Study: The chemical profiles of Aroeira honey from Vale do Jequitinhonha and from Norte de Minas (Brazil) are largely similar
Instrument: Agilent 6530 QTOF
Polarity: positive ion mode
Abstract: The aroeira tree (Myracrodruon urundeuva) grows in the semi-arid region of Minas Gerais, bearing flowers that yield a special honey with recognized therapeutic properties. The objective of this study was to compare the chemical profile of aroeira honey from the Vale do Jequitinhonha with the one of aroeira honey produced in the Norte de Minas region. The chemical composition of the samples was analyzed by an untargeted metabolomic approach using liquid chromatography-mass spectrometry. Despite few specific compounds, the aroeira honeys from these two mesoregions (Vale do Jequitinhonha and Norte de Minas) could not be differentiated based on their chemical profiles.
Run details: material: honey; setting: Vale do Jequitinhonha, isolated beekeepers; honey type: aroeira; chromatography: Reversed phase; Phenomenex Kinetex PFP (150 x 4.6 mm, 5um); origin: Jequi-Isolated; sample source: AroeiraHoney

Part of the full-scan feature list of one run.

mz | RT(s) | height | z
167.021 | 164 | 1.8e3 | -
282.079 | 164 | 1.5e3 | -
284.998 | 164 | 1.2e3 | -
275.992 | 164 | 1.1e3 | -
885.237 | 164 | 9.7e2 | -
234.991 | 164 | 2.8e3 | -
280.092 | 164 | 2.1e3 | -
171.020 | 164 | 1.6e3 | -
156.020 | 164 | 1.6e3 | -
279.038 | 164 | 1.5e3 | -
369.074 | 164 | 1.4e3 | -
211.019 | 164 | 1.3e3 | -
265.077 | 164 | 1.3e3 | -
279.000 | 164 | 1.2e3 | -
274.062 | 164 | 1.1e3 | -
275.069 | 164 | 1.0e3 | -
391.286 | 164 | 1.0e3 | -
625.121 | 164 | 9.8e2 | -
112.076 | 165 | 2.6e3 | -
281.573 | 165 | 2.6e3 | -
277.049 | 165 | 2.4e3 | -
581.097 | 165 | 1.9e3 | -
163.059 | 165 | 1.7e3 | -
387.041 | 165 | 1.5e3 | -
227.044 | 165 | 1.4e3 | -
921.217 | 165 | 1.2e3 | -
215.110 | 165 | 1.0e3 | -
129.017 | 165 | 9.5e2 | -
182.997 | 165 | 3.1e3 | -
219.018 | 165 | 2.5e3 | -
331.061 | 165 | 2.3e3 | -
451.032 | 165 | 2.1e3 | -
130.992 | 165 | 1.9e3 | -
101.008 | 165 | 1.9e3 | -
369.030 | 165 | 1.7e3 | -
589.128 | 165 | 1.7e3 | -
140.987 | 165 | 1.6e3 | -
585.116 | 165 | 1.6e3 | -
205.030 | 165 | 1.6e3 | -
1085.258 | 165 | 1.3e3 | -
595.075 | 165 | 1.3e3 | -
551.110 | 165 | 1.1e3 | -
117.072 | 165 | 1.1e3 | -
317.083 | 165 | 9.8e2 | -
151.038 | 165 | 9.0e2 | -
362.600 | 166 | 3.4e3 | -
321.049 | 166 | 2.4e3 | -
124.992 | 166 | 2.4e3 | -
295.012 | 166 | 2.1e3 | -
277.087 | 166 | 1.9e3 | -
206.042 | 166 | 1.6e3 | -
316.995 | 166 | 1.3e3 | -
273.069 | 166 | 2.4e3 | -
272.963 | 166 | 1.8e3 | -
283.039 | 166 | 1.5e3 | -
271.039 | 166 | 1.4e3 | -
204.979 | 166 | 1.2e3 | -
549.138 | 166 | 1.1e3 | -
462.160 | 166 | 1.1e3 | -
387.092 | 166 | 1.1e3 | -
152.985 | 167 | 2.2e3 | -
199.020 | 167 | 1.9e3 | -
435.018 | 167 | 1.5e3 | -
230.101 | 167 | 1.5e3 | -
280.998 | 167 | 1.3e3 | -
423.077 | 167 | 1.2e3 | -
211.016 | 167 | 1.1e3 | -
759.160 | 167 | 9.2e2 | -
309.050 | 167 | 2.2e3 | -
597.109 | 167 | 2.0e3 | -
146.023 | 167 | 1.8e3 | -
198.091 | 167 | 1.5e3 | -
516.156 | 167 | 1.4e3 | -
140.963 | 167 | 1.4e3 | -
223.062 | 167 | 1.2e3 | -
368.084 | 167 | 1.1e3 | -
453.029 | 167 | 9.9e2 | -
280.131 | 168 | 1.9e3 | -
451.107 | 168 | 1.6e3 | -
379.035 | 168 | 1.6e3 | -
131.018 | 168 | 1.5e3 | -
170.035 | 168 | 1.5e3 | -
577.147 | 168 | 1.5e3 | -
325.071 | 168 | 1.1e3 | -
147.085 | 168 | 1.1e3 | -
386.095 | 168 | 9.5e2 | -
422.166 | 168 | 2.9e3 | -
415.103 | 168 | 2.0e3 | -
167.026 | 168 | 1.9e3 | -
114.997 | 168 | 1.6e3 | -
427.076 | 168 | 1.5e3 | -
508.164 | 168 | 1.5e3 | -
234.095 | 168 | 1.5e3 | -
197.039 | 168 | 1.3e3 | -
217.116 | 168 | 1.1e3 | -
185.006 | 168 | 1.1e3 | -
580.103 | 168 | 1.0e3 | -
102.128 | 168 | 9.4e2 | -
125.021 | 169 | 3.4e3 | -
292.138 | 169 | 2.6e3 | -
